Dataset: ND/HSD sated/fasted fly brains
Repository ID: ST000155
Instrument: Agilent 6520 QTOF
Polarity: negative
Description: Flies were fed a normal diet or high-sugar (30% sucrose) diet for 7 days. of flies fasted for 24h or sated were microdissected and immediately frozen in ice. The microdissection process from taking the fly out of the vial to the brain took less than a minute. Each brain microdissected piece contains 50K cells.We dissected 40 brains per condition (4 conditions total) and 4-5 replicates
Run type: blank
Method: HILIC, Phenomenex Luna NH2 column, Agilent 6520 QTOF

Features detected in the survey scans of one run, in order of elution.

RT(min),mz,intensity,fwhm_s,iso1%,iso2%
18.72,657.793,8.1e2,34,-,-
18.72,554.817,7.6e2,23,-,-
18.72,551.816,7.4e2,29,-,-
18.72,581.820,5.3e2,6,-,-
18.74,455.836,1.1e3,9,-,-
18.74,371.868,1.1e3,42,-,-
18.74,208.067,8.0e2,22,-,-
18.74,637.786,6.9e2,31,-,-
18.74,492.796,6.5e2,12,-,-
18.74,734.764,5.9e2,14,-,-
18.74,639.776,5.6e2,17,-,-
18.75,311.902,1.2e3,51,-,-
18.75,477.839,1.1e3,33,-,-
18.75,499.843,7.9e2,39,-,-
18.75,630.793,7.0e2,32,-,-
18.75,580.967,6.6e2,8,-,-
18.75,658.789,6.5e2,25,-,-
18.75,501.837,6.0e2,22,-,-
18.75,441.869,5.8e2,15,-,-
18.77,283.024,7.7e2,6,-,-
18.77,285.046,7.0e2,18,-,-
18.79,247.096,1.2e3,10,-,-
18.79,366.984,1.1e3,8,-,-
18.79,413.874,9.8e2,26,-,-
18.79,502.997,7.1e2,10,-,-
18.79,682.787,6.2e2,11,-,-
18.79,400.859,5.8e2,8,-,-
18.79,431.227,5.7e2,7,-,-
18.80,311.018,9.9e2,9,-,-
18.80,595.779,9.8e2,50,-,-
18.80,159.113,9.3e2,6,-,-
18.80,596.793,8.4e2,17,-,-
18.80,760.766,7.2e2,28,-,-
18.80,314.052,7.1e2,6,-,-
18.80,554.811,6.9e2,8,-,-
18.80,700.795,5.3e2,23,-,-
18.82,596.805,8.1e2,10,-,-
18.82,260.920,7.8e2,49,-,-
18.82,176.979,6.8e2,7,-,-
18.82,690.761,6.0e2,33,-,-
